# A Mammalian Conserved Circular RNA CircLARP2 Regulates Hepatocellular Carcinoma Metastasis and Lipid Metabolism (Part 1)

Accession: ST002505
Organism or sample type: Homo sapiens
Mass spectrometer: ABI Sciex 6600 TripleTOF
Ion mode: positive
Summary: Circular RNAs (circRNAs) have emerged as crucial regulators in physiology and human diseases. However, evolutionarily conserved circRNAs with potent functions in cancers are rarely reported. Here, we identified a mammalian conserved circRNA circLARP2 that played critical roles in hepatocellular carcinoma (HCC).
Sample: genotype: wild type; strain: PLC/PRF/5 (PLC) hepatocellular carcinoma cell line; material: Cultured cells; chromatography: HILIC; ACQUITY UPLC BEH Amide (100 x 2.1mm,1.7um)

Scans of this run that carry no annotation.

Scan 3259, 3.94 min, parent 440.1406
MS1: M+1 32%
strong (>30%): 71.0468

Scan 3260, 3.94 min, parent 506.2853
strong (>30%): 88.0381 121.1019 123.1190 155.0071 155.0123 265.2484 352.2775 419.2343

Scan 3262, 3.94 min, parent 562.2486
strong (>30%): 457.1810 457.2111 457.2231 475.2057 562.2559
medium (5-30%): 223.9631 223.9841 461.2583

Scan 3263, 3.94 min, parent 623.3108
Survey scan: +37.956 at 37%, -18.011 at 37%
strong (>30%): 184.0727 283.0073 283.0262 341.3080 623.3026
medium (5-30%): 317.0732 341.2872 341.3235 363.2679 363.2893

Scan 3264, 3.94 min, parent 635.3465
strong (>30%): 123.1159 155.0106 298.9899 317.0532 319.2840 330.2054 340.1900 358.1810 392.2432 393.3237 393.3460 471.2928 572.3435 635.3516

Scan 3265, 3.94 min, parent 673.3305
strong (>30%): 493.2511 673.3351

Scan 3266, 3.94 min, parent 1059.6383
strong (>30%): 1059.6917
medium (5-30%): 1059.4401 1059.5819 1059.7328

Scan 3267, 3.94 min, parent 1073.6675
strong (>30%): 1073.6619
medium (5-30%): 1059.6367

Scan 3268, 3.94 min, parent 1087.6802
strong (>30%): 1087.6958
medium (5-30%): 1087.7979
weak (<5%): 1087.5244

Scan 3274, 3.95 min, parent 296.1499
strong (>30%): 46.0623 100.0204
medium (5-30%): 40.9626 87.0375 112.0414 146.0192

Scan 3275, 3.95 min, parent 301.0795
strong (>30%): 70.0671 84.0548 98.0625 169.1127
medium (5-30%): 124.0813 124.0923 136.0873 141.1130 151.1060 152.0853 169.1164 170.0423 170.0570 181.1086 256.0919

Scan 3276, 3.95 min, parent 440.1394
strong (>30%): 270.9568
